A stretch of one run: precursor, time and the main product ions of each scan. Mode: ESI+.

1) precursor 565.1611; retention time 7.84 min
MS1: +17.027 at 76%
76.0415[100]
107.9968[100]
130.0517[100]
170.9596[50]
177.0342[250]
179.0539[50]
184.0777[150]
185.0476[50]
186.9931[50]
188.1056[50]
189.0087[50]
192.0874[50]
193.9932[50]
194.1322[100]
199.0742[50]
209.0369[50]
211.0309[150]
213.1205[50]
226.0855[100]
231.0530[150]
233.0654[100]
235.0262[100]
243.0612[50]
258.0621[250]
260.0708[250]
262.9571[100]
265.0442[100]
286.0359[200]
333.0812[150]
361.0693[350]
427.0864[100]
436.1139[999]
467.0128[100]
490.1216[691]
547.1694[100]
565.1555[317]

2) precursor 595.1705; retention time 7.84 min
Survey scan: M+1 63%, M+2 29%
86.1016[64]
130.0581[64]
145.8383[64]
181.0679[128]
184.0834[128]
185.7978[64]
187.0988[64]
188.1229[64]
194.8868[64]
215.1606[64]
222.8807[128]
227.0861[64]
231.0487[64]
235.0284[64]
246.0611[64]
256.1062[192]
260.0889[64]
262.1418[64]
263.8763[64]
265.0304[64]
267.3233[64]
288.0812[321]
290.0908[64]
308.1111[64]
319.0634[128]
322.0754[128]
340.0838[128]
341.0953[64]
361.0667[64]
363.0964[64]
391.0808[64]
421.0898[192]
436.1080[128]
466.1264[617]
520.1279[128]
595.1718[999]

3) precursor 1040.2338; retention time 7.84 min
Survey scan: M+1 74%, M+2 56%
184.0853[54]
232.2294[54]
484.1413[54]
595.1752[54]
595.6793[54]
597.3028[54]
613.1826[999]
635.1683[54]
636.1746[54]

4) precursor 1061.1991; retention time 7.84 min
136.0820[375]
184.0739[375]
294.2056[187]
313.0199[187]
315.1344[187]
343.0760[187]
343.6854[187]
385.8651[187]
407.8148[187]
449.0158[187]
477.3346[187]
484.1290[187]
486.1906[187]
532.2198[187]
558.3239[187]
582.6283[187]
602.6212[187]
613.1895[999]
614.1922[187]
615.1504[187]
621.1638[187]
633.2819[187]
633.5224[187]
635.1719[375]
636.1675[187]
656.3671[187]
670.5024[187]
681.1523[187]
727.2908[187]
742.0897[187]
745.4050[187]
749.4623[187]
757.6177[187]
1040.2351[562]
1040.5388[750]
1057.0189[375]

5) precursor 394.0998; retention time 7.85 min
76.9893[34]
86.0391[68]
97.0549[773]
112.0729[34]
123.0316[34]
136.0657[34]
151.9446[34]
154.0933[68]
165.0596[68]
176.1342[34]
177.0399[34]
180.0633[34]
182.0868[999]
183.0344[34]
191.0954[34]
193.0919[34]
217.0966[34]
230.2933[34]
250.1098[34]
253.1909[34]
298.0704[34]
309.0790[103]
314.1474[34]
377.2728[34]
380.1938[34]

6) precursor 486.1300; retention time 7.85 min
57.9057[178]
69.8940[89]
86.0325[89]
97.0549[267]
119.0181[89]
120.9701[178]
124.0579[89]
130.0565[89]
131.0505[178]
136.0657[445]
145.0671[89]
179.0351[89]
180.0200[89]
182.0868[267]
184.0778[89]
185.0821[89]
199.0763[89]
203.0318[89]
206.0689[89]
211.0290[89]
213.0221[89]
231.0467[178]
232.0475[89]
233.0462[89]
235.0070[178]
237.0300[89]
256.0546[89]
263.9974[89]
265.0786[178]
274.0704[999]
284.0406[89]
292.0835[178]
310.0978[89]
357.0882[356]
428.0630[178]
444.1039[178]

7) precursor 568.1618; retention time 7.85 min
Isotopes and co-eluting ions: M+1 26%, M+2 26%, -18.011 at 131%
84.0458[52]
92.0173[52]
136.0460[52]
140.0202[52]
142.0631[52]
149.0413[52]
177.0362[999]
184.0740[52]
193.0275[52]
203.9941[52]
211.0820[155]
227.0608[52]
231.0446[207]
235.0307[103]
243.0525[155]
252.0918[52]
271.0264[52]
274.0518[103]
275.0228[52]
288.0718[103]
306.0819[103]
311.1803[52]
318.0678[52]
346.0553[155]
357.0670[52]
364.0586[52]
372.0852[52]
421.0986[542]
439.0922[103]
445.0670[52]
470.2562[52]
475.1052[207]
486.0886[52]
493.1257[52]
532.1099[103]
550.1553[420]

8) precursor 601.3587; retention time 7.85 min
70.0668[158]
86.1003[39]
126.0601[39]
184.0778[59]
195.1184[79]
213.1288[195]
310.1869[206]
407.2419[999]
421.0784[39]
487.7384[79]
503.0716[39]
504.2953[171]
601.3560[961]

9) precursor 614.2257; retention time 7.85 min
177.0381[90]
211.0310[51]
231.0531[174]
232.0518[112]
235.0307[59]
236.0271[34]
288.0718[38]
355.0886[788]
356.0904[999]
409.0988[126]
410.1057[227]
422.1028[46]
467.1285[70]
484.1323[230]
485.1409[767]
538.1536[46]
539.1484[328]
596.1736[229]

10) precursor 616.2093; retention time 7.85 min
130.0501[82]
131.0441[82]
177.0399[136]
178.0399[82]
179.0370[82]
200.0789[82]
212.0223[82]
213.0262[82]
231.0510[241]
232.0540[328]
233.0505[109]
234.0471[82]
235.0307[82]
236.0358[109]
237.0235[82]
289.0793[82]
355.0833[762]
356.0877[956]
357.0829[746]
358.0821[786]
394.0884[82]
409.0988[182]
410.1028[302]
411.1081[109]
412.1003[245]
469.1323[109]
484.1354[163]
485.1440[730]
486.1288[287]
487.1426[999]
539.1418[261]
540.1310[109]
541.1473[403]
596.1667[304]
598.1862[381]
614.1855[774]

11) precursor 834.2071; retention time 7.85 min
42.9320[61]
70.0656[61]
86.0990[182]
104.1053[61]
177.0362[61]
184.0854[121]
212.1124[61]
222.0382[439]
231.0553[61]
232.0518[61]
235.0436[61]
243.0744[61]
300.2021[61]
308.0940[61]
319.3951[61]
352.1208[61]
355.1045[121]
356.0904[121]
357.1015[121]
358.1007[182]
393.2630[61]
399.2273[61]
406.2244[61]
411.0084[61]
412.0832[121]
468.2561[61]
469.1263[61]
485.1471[61]
486.1474[182]
487.1395[243]
519.1927[61]
541.1604[121]
598.1758[182]
616.2073[303]
785.7099[121]
834.2084[999]

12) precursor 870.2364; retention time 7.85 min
48.9833[333]
70.0633[333]
72.0821[333]
86.0886[333]
124.9988[333]
148.0804[333]
184.0835[333]
185.0496[333]
249.0641[333]
261.1213[333]
315.7711[333]
459.6651[333]
464.0990[333]
473.2996[333]
483.2421[333]
492.5579[333]
506.7885[333]
514.7574[333]
516.9312[333]
556.7280[333]
584.4652[333]
592.1280[333]
613.1933[333]
613.3186[333]
635.1509[333]
667.1008[333]
674.1102[666]
675.3734[333]
685.4839[333]
697.8619[333]
704.2697[333]
741.1485[333]
741.3704[333]
774.9258[333]
792.4567[333]
834.2043[999]

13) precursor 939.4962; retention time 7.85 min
54.9032[500]
151.1488[500]
155.0841[500]
167.0154[500]
203.0779[500]
236.8742[500]
262.2307[500]
288.1434[999]
359.8795[500]
465.5625[500]
485.7850[500]
521.7930[500]
573.2867[500]
613.2072[500]
615.1577[500]
721.9683[428]
722.8144[428]
724.4211[428]
724.9924[428]
726.7568[428]
740.9037[999]
741.2213[500]
764.4221[500]
801.3553[500]
806.4078[500]
835.1707[500]
843.7582[500]
851.4995[500]
869.9502[500]
870.1284[500]
870.4891[500]
881.6495[500]
890.4135[500]
903.2288[500]
906.4501[500]
912.1967[500]

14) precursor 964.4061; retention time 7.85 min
184.0816[333]
187.0682[333]
203.0538[333]
225.8152[333]
226.0095[333]
287.9645[333]
311.3786[333]
327.0811[333]
342.1449[666]
366.1343[333]
371.4376[333]
383.1591[333]
401.1644[666]
437.2036[666]
514.4897[333]
515.2582[333]
523.0361[333]
528.2009[999]
529.1898[333]
543.7692[333]
661.1178[333]
669.2515[333]
676.6815[333]
700.2363[333]
740.4218[333]
756.3769[333]
778.3528[333]
783.8201[333]
802.3223[333]
828.4100[333]
834.0258[333]
834.8296[333]
843.8603[333]
861.4775[333]
870.1657[333]
946.4003[666]

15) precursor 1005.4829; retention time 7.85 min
169.1051[33]
203.1099[33]
249.1062[33]
264.2464[33]
283.3234[66]
302.2339[33]
342.1111[33]
346.2723[33]
380.9916[33]
435.3250[33]
437.4769[33]
469.5586[33]
491.2862[33]
505.3752[33]
533.5275[33]
556.0518[33]
607.2222[33]
613.1446[33]
614.1437[33]
619.1342[33]
629.3098[33]
635.1651[33]
674.7271[33]
690.3790[33]
736.5492[33]
745.3823[33]
760.5880[33]
789.1053[33]
834.4966[33]
866.4097[33]
879.4017[33]
931.5904[33]
939.9564[33]
964.3883[131]
987.4637[66]
1005.4883[999]

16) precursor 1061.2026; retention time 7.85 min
55.0699[123]
168.0541[123]
184.0797[246]
243.1029[123]
285.9576[123]
309.6921[123]
371.2805[123]
390.1256[123]
442.1011[123]
497.2256[123]
506.2065[123]
507.7000[123]
613.1898[246]
635.1686[246]
648.3019[123]
718.2083[123]
725.1778[123]
748.2397[246]
759.8324[123]
799.3276[246]
877.2484[246]
893.7841[123]
916.4122[123]
923.4411[123]
945.1685[123]
963.1231[123]
972.2513[123]
987.5344[123]
998.8460[123]
1005.3591[123]
1005.4705[369]
1005.8716[123]
1006.0366[123]
1018.4937[123]
1058.2261[246]
1061.1997[999]

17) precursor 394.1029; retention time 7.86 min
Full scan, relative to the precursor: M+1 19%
86.0378[109]
97.0536[299]
154.0916[34]
164.0483[34]
182.0868[999]
229.0324[34]
309.0790[34]
314.1424[34]
394.0995[106]

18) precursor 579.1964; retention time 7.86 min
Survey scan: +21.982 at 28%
52.0332[120]
86.0378[120]
97.0605[120]
129.0728[120]
182.0849[481]
200.8071[120]
201.0342[240]
211.0228[120]
229.0409[361]
231.0531[481]
274.1123[120]
286.0574[120]
288.0814[120]
303.7359[120]
304.0667[813]
314.1274[120]
357.0909[240]
375.1112[361]
377.9993[120]
394.0967[120]
395.0459[103]
396.3263[103]
404.3316[103]
404.8942[103]
405.1685[103]
406.9697[103]
407.2362[103]
432.1259[240]
433.1110[120]
450.1543[999]
463.1277[120]
504.1596[361]
522.1847[120]
561.1903[481]
570.3093[120]
579.1906[240]

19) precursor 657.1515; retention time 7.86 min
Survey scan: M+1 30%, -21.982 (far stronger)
70.0715[68]
97.9542[68]
105.0639[68]
148.0650[68]
179.0596[68]
209.0045[68]
214.2279[68]
230.8673[68]
265.0077[68]
277.0332[68]
304.0789[68]
318.0778[137]
384.0509[68]
432.1552[68]
437.2007[68]
443.9529[68]
450.1483[68]
484.1323[68]
489.2604[68]
504.1407[68]
520.9041[68]
524.0812[68]
528.1073[205]
542.0762[68]
559.1580[68]
561.1703[68]
569.2693[68]
573.0176[68]
578.6596[68]
579.2615[68]
597.1932[68]
598.8188[68]
600.0334[68]
630.8055[68]
640.1050[68]
657.1417[999]

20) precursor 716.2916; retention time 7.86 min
44.0515[33]
70.0680[66]
74.1006[33]
107.0264[33]
120.0845[33]
121.0088[33]
135.0757[33]
136.0788[33]
149.0311[33]
163.0598[33]
180.0916[999]
184.0797[66]
206.0588[33]
430.2320[66]
478.9697[33]
484.7386[33]
490.9591[33]
493.0602[33]
528.1073[33]
545.3762[33]
594.3495[33]
601.0115[33]
614.1716[33]
614.3074[33]
620.1663[33]
651.1319[33]
657.1453[66]
689.2901[33]
701.5944[33]

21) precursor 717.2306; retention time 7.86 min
70.0680[159]
84.0471[106]
120.0815[106]
136.0804[106]
180.0935[999]
181.0945[386]
184.0778[106]
201.1100[106]
212.1083[53]
216.9103[53]
219.0724[53]
226.0814[53]
231.0489[53]
231.2775[53]
247.1382[53]
251.1667[106]
340.6725[53]
352.2079[53]
355.0992[106]
356.1487[53]
357.1573[53]
372.2912[53]
376.1790[106]
377.1773[106]
409.0903[53]
410.1797[53]
411.4273[53]
414.4545[53]
421.0871[53]
441.2357[106]
484.1354[212]
492.1151[106]
588.1847[212]
619.1342[106]
699.2400[212]
717.2407[580]

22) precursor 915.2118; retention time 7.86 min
179.0577[30]
184.0797[45]
204.1005[45]
308.1014[999]
397.1968[30]
420.1360[30]
511.1798[30]
583.0798[60]
589.3032[30]
614.1403[30]
712.1161[614]
717.0413[30]
717.2332[45]
717.3800[30]
717.6548[30]
741.4317[30]
797.0803[30]
912.4556[30]
915.2213[60]

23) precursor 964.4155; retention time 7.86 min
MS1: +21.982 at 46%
60.0241[120]
70.0633[120]
168.0686[180]
184.0854[120]
249.9832[60]
250.1854[60]
308.1014[352]
312.1305[60]
342.1423[120]
401.1700[180]
528.2106[180]
536.3522[60]
536.5019[60]
540.2519[60]
553.3641[60]
570.2791[60]
582.7643[60]
583.3208[60]
602.5042[60]
603.2703[60]
613.1898[60]
619.3126[60]
628.3019[60]
635.1686[60]
640.2899[60]
651.1606[60]
652.0503[60]
704.4749[120]
712.1199[120]
802.3582[120]
915.3106[120]
915.4807[180]
915.6253[240]
915.8124[180]
946.3873[120]
964.4145[999]

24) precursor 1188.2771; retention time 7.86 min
203.7634[30]
205.1983[30]
222.1827[30]
223.0823[30]
232.1867[30]
247.2377[30]
249.9543[30]
287.3305[30]
308.2050[30]
324.0281[30]
537.8472[30]
567.7815[30]
569.9301[30]
571.1151[30]
571.7063[30]
573.0714[30]
593.8425[30]
596.3177[59]
613.1759[59]
614.1786[30]
614.3980[30]
622.0961[30]
635.1828[30]
778.7135[30]
812.8419[30]
827.0312[30]
828.9642[30]
854.6520[30]
858.0696[30]
919.6953[59]
931.6418[30]
964.4363[59]
964.5411[59]
1007.4769[30]
1009.8469[30]
1188.2836[999]

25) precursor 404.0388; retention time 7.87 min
95.0289[82]
97.0286[164]
112.0549[999]
184.0739[164]
190.0554[82]
226.1975[82]
252.8778[70]
259.1989[70]
261.2052[70]
265.0854[82]
266.1435[70]
266.2903[70]
269.6975[70]
272.2122[70]
274.1796[70]
275.2162[70]
277.0213[70]
277.2389[70]
279.3301[70]
279.7225[70]
280.1129[70]
280.7766[70]
281.0639[164]
281.3373[70]
281.8844[70]
282.8645[70]
284.9080[70]
286.1048[70]
286.9207[70]
290.6943[70]
291.9512[70]
297.1902[70]
298.9007[70]
368.8930[82]
396.7570[82]
398.6797[82]

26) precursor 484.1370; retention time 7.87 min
57.0247[76]
76.0231[76]
84.0458[76]
93.0257[76]
104.1110[152]
112.0520[152]
130.0581[152]
131.0489[152]
136.0410[76]
145.0586[152]
162.0276[76]
177.0380[444]
179.0595[152]
184.0834[76]
199.0841[152]
206.0748[76]
209.0166[305]
211.0329[228]
216.8936[76]
223.0549[76]
231.0530[381]
235.0284[305]
245.0701[76]
252.8174[76]
256.1062[152]
257.0810[76]
280.0564[76]
288.0836[76]
297.0157[76]
298.0533[152]
308.0741[76]
340.0709[76]
355.0858[999]
385.9948[76]
409.1015[305]
422.1228[76]

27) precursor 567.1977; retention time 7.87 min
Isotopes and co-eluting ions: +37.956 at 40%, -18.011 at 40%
59.9141[70]
92.1198[70]
130.0517[139]
131.0553[70]
136.0689[70]
177.0361[70]
179.0520[279]
184.0739[70]
199.0762[70]
215.0555[139]
231.0616[139]
233.0762[70]
240.8598[70]
243.0634[139]
260.0980[139]
265.0350[139]
290.0884[139]
292.0713[70]
294.9533[70]
295.7214[70]
304.9616[70]
306.1039[70]
308.1037[999]
309.1061[139]
355.0937[139]
363.0723[70]
403.0495[70]
409.1071[139]
416.8812[70]
420.1156[70]
421.1100[70]
438.1178[139]
463.2030[70]
484.3114[70]
492.1398[139]
498.8061[70]

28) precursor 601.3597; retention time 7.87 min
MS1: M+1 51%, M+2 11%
70.0656[47]
126.0632[47]
167.1225[31]
184.0739[31]
195.1223[47]
213.1307[122]
310.1868[171]
361.2349[31]
402.0119[31]
407.2417[999]
504.3109[105]
527.1515[31]
601.3627[897]

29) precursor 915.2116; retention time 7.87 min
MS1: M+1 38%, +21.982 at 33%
86.0964[43]
179.0539[57]
184.0815[43]
204.0944[43]
308.1037[999]
407.2474[97]
601.3558[143]
712.1270[705]

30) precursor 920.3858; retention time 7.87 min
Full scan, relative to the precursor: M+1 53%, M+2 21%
104.1124[30]
184.0796[30]
190.0922[30]
204.0904[87]
222.1051[30]
298.1115[95]
308.1111[30]
313.1442[15]
313.9903[15]
324.0052[15]
329.0385[15]
336.7152[15]
339.1333[30]
357.1571[136]
366.1610[46]
375.1601[30]
393.1736[104]
528.2136[376]
546.2164[46]
565.9276[15]
578.2267[15]
579.2816[15]
596.2866[30]
613.1686[46]
712.1083[61]
731.2986[46]
740.3182[30]
758.3258[125]
858.2421[30]
902.3965[61]
915.0041[30]
915.2804[46]
915.4633[61]
915.6248[106]
915.7907[46]
920.3854[999]

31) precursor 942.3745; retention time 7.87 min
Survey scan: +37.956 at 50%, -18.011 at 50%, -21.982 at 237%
72.0869[78]
74.0594[78]
86.0990[78]
226.1235[78]
330.1790[78]
393.1876[78]
528.2072[78]
625.7889[39]
626.3374[39]
630.2828[39]
635.1860[39]
636.7809[39]
638.9745[39]
639.9909[39]
649.9810[39]
652.4089[39]
657.2819[39]
675.1320[39]
682.0952[39]
682.8038[39]
687.5235[39]
690.9918[39]
699.3326[39]
702.0371[39]
702.5547[39]
716.1493[39]
717.3834[39]
842.3133[78]
842.5173[78]
842.9211[78]
915.4675[78]
920.4109[157]
927.9175[78]
933.3881[78]
934.0021[78]
942.3617[999]

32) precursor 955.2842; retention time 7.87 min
72.0809[154]
652.0284[148]
652.3586[103]
675.7054[354]
676.0342[385]
676.3632[116]
708.7333[763]
709.0588[669]
709.3994[185]
731.7357[413]
732.0740[189]
732.4049[141]
737.7507[290]
738.0867[241]
738.4151[150]
755.4183[865]
755.7621[645]
756.0828[296]
761.4250[157]
761.7585[113]
785.1069[749]
785.4456[579]
785.7765[338]
786.1153[86]
804.1063[180]
804.4650[203]
827.7908[159]
828.1467[126]
828.4662[101]
851.4663[154]
851.8190[197]
875.1514[95]
919.8482[109]
953.1694[123]
953.5252[95]
955.2706[999]

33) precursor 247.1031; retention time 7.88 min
50.0155[39]
70.0680[77]
97.0549[39]
107.0539[39]
112.0460[39]
116.0743[39]
119.0334[77]
136.0689[999]
148.0717[77]
149.0790[39]
150.0673[39]
157.1331[33]
160.1405[33]
162.0258[33]
163.9996[33]
167.0898[33]
174.0958[39]
174.9722[33]
175.1507[39]
176.0539[39]
176.9127[33]
179.1216[33]
181.0396[33]
181.8536[33]
182.0393[33]
184.0872[33]
185.0667[33]
186.0603[33]
188.2270[33]
190.0806[39]
191.0876[39]
202.0856[39]
214.9050[33]
217.2187[33]
217.9090[33]
230.0799[39]

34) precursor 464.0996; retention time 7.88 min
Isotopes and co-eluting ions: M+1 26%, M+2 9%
252.0850[999]

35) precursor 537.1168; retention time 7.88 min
136.0640[999]
137.0658[110]
147.0696[110]
148.0683[37]
149.0859[37]
159.0646[74]
160.0676[37]
171.9938[37]
173.0497[37]
177.0417[74]
181.0679[37]
184.0701[37]
204.9969[37]
221.0946[37]
252.0828[390]
256.1062[37]
258.0666[74]
275.0996[37]
279.3372[37]
281.0616[74]
282.0567[110]
288.0765[74]
293.1122[147]
330.0768[74]
335.0925[74]
341.0408[74]
410.0429[147]
416.0638[110]
419.1252[74]
428.0570[308]
437.1711[332]
438.1854[74]
464.1381[110]
490.0127[110]
504.1215[74]
508.0292[430]

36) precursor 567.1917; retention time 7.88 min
126.0663[44]
130.0581[88]
131.0489[132]
133.0660[176]
140.0318[44]
162.0312[88]
177.0380[88]
179.0539[376]
184.1063[44]
217.0965[44]
233.0676[132]
236.0616[44]
242.0522[44]
243.0699[44]
245.0657[44]
254.1824[44]
258.0937[44]
260.1003[176]
261.0667[44]
272.1403[44]
275.8274[44]
290.0908[44]
292.0761[44]
294.0754[44]
308.1062[999]
309.0912[44]
330.0921[44]
335.0745[44]
357.0535[44]
363.0696[44]
410.0486[88]
421.0984[88]
437.1681[176]
438.1178[88]
492.1772[132]
508.0229[88]

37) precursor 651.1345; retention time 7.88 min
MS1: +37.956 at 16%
179.0576[50]
184.0758[25]
226.1341[25]
231.1086[25]
241.0910[50]
245.0679[25]
261.1666[25]
265.0899[25]
270.0762[25]
308.1037[74]
312.0782[25]
315.1793[74]
325.8976[25]
328.0221[25]
332.2737[25]
344.0424[50]
362.0126[25]
378.0291[50]
381.1286[25]
382.1499[25]
388.3038[25]
431.2234[25]
437.7237[25]
438.0972[25]
448.0871[25]
492.1211[25]
504.7907[25]
522.0881[146]
545.2151[25]
565.5699[25]
567.0950[25]
567.3091[25]
571.2827[50]
576.0996[50]
633.1369[74]
651.1280[999]

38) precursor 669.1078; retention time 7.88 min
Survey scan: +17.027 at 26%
54.0422[38]
88.9851[38]
151.1573[38]
184.0796[38]
187.2161[38]
190.2163[38]
206.0567[38]
210.0786[38]
231.0551[113]
266.9443[113]
277.0775[38]
288.0622[38]
288.9955[76]
292.9558[38]
320.9565[151]
330.0258[38]
344.0398[38]
362.0153[113]
364.0262[76]
395.9988[222]
410.4756[38]
411.0025[38]
437.0418[76]
441.3861[38]
475.0376[38]
495.2343[38]
496.0572[76]
522.0913[76]
533.0794[38]
540.0557[113]
558.0649[38]
572.7986[38]
592.9384[38]
594.0888[113]
651.1423[188]
669.1057[999]

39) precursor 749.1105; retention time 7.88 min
70.0668[45]
71.0525[45]
86.0990[90]
142.0279[45]
157.1173[45]
159.0823[45]
184.0796[45]
216.0934[45]
394.6771[45]
396.0072[45]
400.9587[45]
420.4527[45]
421.2224[45]
502.0946[45]
522.0913[90]
528.0683[45]
530.2763[90]
545.7370[39]
552.6566[39]
553.1225[45]
568.3808[45]
576.0760[45]
596.3690[90]
607.2496[45]
623.5444[45]
625.9963[45]
633.1086[45]
639.2018[45]
649.1105[45]
651.1423[999]
669.0911[135]
669.3893[45]
686.8493[45]
689.0795[90]
706.1578[45]
706.4304[45]

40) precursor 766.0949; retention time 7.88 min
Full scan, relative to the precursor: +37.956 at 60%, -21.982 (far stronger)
70.0668[319]
72.0821[319]
102.0592[638]
184.0796[319]
241.0976[160]
244.0767[160]
257.1080[160]
258.1050[160]
269.1439[160]
271.1304[160]
299.1437[160]
329.1557[160]
343.1723[160]
366.1826[160]
380.4046[160]
382.2131[160]
394.9368[319]
400.2302[160]
405.0184[160]
426.2184[160]
428.0541[319]
428.2286[319]
429.2179[319]
432.0293[160]
490.9433[160]
527.2870[160]
528.0521[160]
530.0045[999]
541.2909[160]
558.2940[160]
626.0420[798]
644.0611[638]
651.1208[479]
699.3698[319]
749.4277[479]
755.4415[319]

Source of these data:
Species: Homo sapiens
Acquired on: ABI Sciex 6600 TripleTOF
Material: breast cancer cells
Genotype: YEATS6 knockdown
Strain: MCF-7
Run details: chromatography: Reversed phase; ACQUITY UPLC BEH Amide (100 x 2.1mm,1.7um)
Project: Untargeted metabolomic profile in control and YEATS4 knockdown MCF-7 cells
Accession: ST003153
